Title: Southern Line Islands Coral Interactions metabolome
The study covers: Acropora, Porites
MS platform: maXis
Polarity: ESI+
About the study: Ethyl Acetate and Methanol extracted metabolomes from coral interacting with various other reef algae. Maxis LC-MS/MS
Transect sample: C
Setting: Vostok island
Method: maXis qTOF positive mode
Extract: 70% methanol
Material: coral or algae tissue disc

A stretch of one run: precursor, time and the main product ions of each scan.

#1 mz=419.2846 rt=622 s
(123.035,22.9)|(158.967,16.1)|(165.094,14.9)|(172.112,18.6)|(224.143,14.2)|(237.115,16.1)|(364.208,14.6)|(398.098,20.7)|(417.258,23.2)|(419.279,100.0)

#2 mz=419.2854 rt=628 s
(158.962,100.0)|(177.130,47.4)|(213.013,63.1)|(261.146,50.0)|(263.128,64.0)|(279.162,49.1)|(361.267,67.5)|(403.294,64.0)|(417.252,78.1)|(417.325,79.9)

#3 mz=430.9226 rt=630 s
(158.964,94.7)|(226.950,100.0)|(259.172,13.3)|(327.273,13.5)|(362.255,18.8)|(373.235,16.3)|(429.222,35.1)|(429.289,16.5)|(429.301,20.8)|(429.330,22.6)

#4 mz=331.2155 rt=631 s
(91.052,51.3)|(105.072,50.0)|(122.066,48.7)|(175.110,51.3)|(207.102,41.2)|(228.148,61.2)|(229.105,100.0)|(240.272,67.5)|(273.159,48.7)|(329.191,61.2)

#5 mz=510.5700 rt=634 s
(125.059,15.9)|(282.316,19.4)|(283.315,18.1)|(284.294,20.8)|(492.553,28.0)|(507.333,23.4)|(507.563,18.1)|(508.328,28.6)|(508.575,35.0)|(510.562,100.0)

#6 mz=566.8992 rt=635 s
(158.966,15.8)|(226.953,100.0)|(362.924,29.6)|(501.468,10.8)|(543.665,10.8)|(563.347,10.2)|(563.380,13.0)|(564.390,20.5)|(564.442,40.6)|(565.364,12.7)

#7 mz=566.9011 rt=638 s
(158.964,42.7)|(226.952,100.0)|(273.152,11.2)|(282.319,21.5)|(501.487,14.7)|(510.558,11.7)|(564.382,23.3)|(564.433,18.8)|(565.322,11.5)|(565.365,13.7)

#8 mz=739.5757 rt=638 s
(226.954,38.2)|(251.094,45.8)|(353.202,28.8)|(400.788,29.2)|(494.563,29.2)|(495.577,59.9)|(576.424,40.6)|(641.643,29.2)|(737.503,57.6)|(739.568,100.0)

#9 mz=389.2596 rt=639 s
(122.031,66.7)|(123.040,69.7)|(151.115,63.6)|(168.112,72.7)|(184.891,66.7)|(237.145,66.7)|(255.181,100.0)|(341.171,69.7)|(375.067,68.2)|(387.239,97.0)

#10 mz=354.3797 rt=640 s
(112.072,79.7)|(123.041,74.6)|(145.108,78.0)|(149.059,74.6)|(185.114,83.1)|(199.056,86.4)|(235.132,74.6)|(241.109,78.0)|(250.151,100.0)|(339.196,89.8)

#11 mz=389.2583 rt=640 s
(121.107,29.2)|(178.991,38.5)|(179.117,27.1)|(235.131,44.8)|(261.145,37.5)|(291.160,31.2)|(295.187,43.2)|(303.234,38.0)|(345.172,27.6)|(387.231,100.0)

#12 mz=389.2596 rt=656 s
(133.962,8.0)|(172.117,7.2)|(186.930,7.2)|(219.857,7.2)|(284.175,8.1)|(295.163,7.5)|(303.243,9.9)|(371.072,8.0)|(387.234,20.1)|(389.254,100.0)

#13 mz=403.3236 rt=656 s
(123.084,75.7)|(255.125,68.9)|(261.203,81.1)|(266.093,77.0)|(267.067,62.2)|(275.096,67.6)|(331.207,100.0)|(347.148,73.0)|(401.205,81.1)|(401.295,100.0)

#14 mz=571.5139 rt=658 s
(263.137,74.1)|(276.223,65.9)|(319.197,61.2)|(337.201,62.4)|(349.188,63.6)|(463.296,77.6)|(497.469,70.6)|(568.645,75.3)|(569.312,94.1)|(569.482,100.0)

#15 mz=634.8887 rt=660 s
(158.964,28.2)|(159.965,10.5)|(226.950,100.0)|(227.958,15.4)|(362.928,11.6)|(463.282,8.2)|(494.558,9.1)|(631.545,9.7)|(633.319,8.9)|(633.380,7.8)

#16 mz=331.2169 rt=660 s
(91.057,78.4)|(107.088,88.2)|(117.035,86.3)|(150.062,82.3)|(179.111,80.4)|(238.049,84.3)|(240.275,100.0)|(273.105,84.3)|(273.140,76.5)|(287.104,84.3)

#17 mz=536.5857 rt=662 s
(193.078,11.7)|(226.947,11.0)|(279.208,12.1)|(280.293,14.6)|(284.294,19.7)|(494.527,12.4)|(533.367,13.7)|(533.404,14.4)|(533.595,12.8)|(536.579,100.0)

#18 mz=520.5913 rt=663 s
(153.061,58.9)|(183.097,50.5)|(193.081,53.3)|(252.880,53.3)|(270.313,78.5)|(271.317,57.9)|(284.296,78.5)|(405.205,55.1)|(433.227,50.5)|(518.551,100.0)

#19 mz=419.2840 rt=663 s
(158.963,45.1)|(170.154,40.6)|(172.117,43.6)|(193.084,63.2)|(237.145,45.1)|(293.133,39.9)|(393.229,40.6)|(417.246,66.9)|(417.300,100.0)|(417.331,49.6)

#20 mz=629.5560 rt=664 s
(226.950,60.8)|(233.118,29.1)|(418.382,42.9)|(489.332,32.3)|(501.463,37.0)|(523.547,30.7)|(541.536,34.9)|(571.458,32.3)|(611.538,34.9)|(627.532,100.0)

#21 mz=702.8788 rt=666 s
(158.965,20.0)|(226.952,100.0)|(361.273,10.5)|(362.927,61.2)|(371.711,10.0)|(430.913,11.6)|(497.360,10.4)|(545.444,13.2)|(700.574,19.1)|(700.974,10.7)

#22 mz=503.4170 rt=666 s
(226.951,50.9)|(233.042,38.0)|(437.231,48.5)|(447.301,41.7)|(500.383,35.0)|(500.519,47.9)|(501.354,100.0)|(501.390,100.0)|(501.462,60.8)|(501.520,56.4)

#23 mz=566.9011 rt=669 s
(158.964,53.6)|(215.126,13.4)|(226.951,100.0)|(268.298,15.8)|(282.318,23.5)|(563.371,16.8)|(563.421,12.3)|(564.373,17.7)|(564.602,13.4)|(564.642,14.6)

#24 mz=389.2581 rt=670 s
(149.019,83.9)|(151.036,91.1)|(174.099,83.9)|(188.987,98.2)|(189.088,76.8)|(251.126,87.5)|(285.195,100.0)|(291.206,89.3)|(346.296,91.1)|(369.204,85.7)

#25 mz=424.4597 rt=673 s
(144.983,85.5)|(193.103,83.7)|(194.086,83.7)|(214.027,81.9)|(224.098,80.1)|(261.268,96.4)|(270.294,81.9)|(277.183,100.0)|(297.332,80.1)|(319.321,98.2)

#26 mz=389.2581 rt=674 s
(151.034,41.5)|(163.072,49.6)|(182.080,40.6)|(235.093,38.8)|(271.172,38.8)|(277.120,42.4)|(325.274,51.4)|(329.172,43.3)|(387.207,100.0)|(387.250,75.7)

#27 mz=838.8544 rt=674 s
(167.107,17.7)|(226.951,28.4)|(301.223,21.7)|(362.926,82.3)|(420.259,19.7)|(429.915,17.4)|(430.916,100.0)|(495.570,22.7)|(566.894,23.7)|(634.869,18.7)

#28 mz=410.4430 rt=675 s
(158.153,100.0)|(159.158,85.2)|(172.165,59.2)|(184.049,58.0)|(187.061,64.2)|(233.114,54.3)|(271.087,59.2)|(307.158,66.7)|(341.171,60.5)|(408.228,56.8)

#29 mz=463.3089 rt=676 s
(90.983,34.0)|(199.185,35.3)|(293.136,44.2)|(363.244,34.0)|(389.257,38.5)|(403.245,57.7)|(407.171,41.0)|(461.258,50.6)|(461.331,69.9)|(461.363,100.0)

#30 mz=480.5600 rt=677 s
(93.070,64.6)|(107.087,65.9)|(226.952,59.8)|(254.282,61.0)|(259.286,61.0)|(270.291,65.9)|(279.121,59.8)|(327.117,58.6)|(391.206,75.6)|(425.181,100.0)
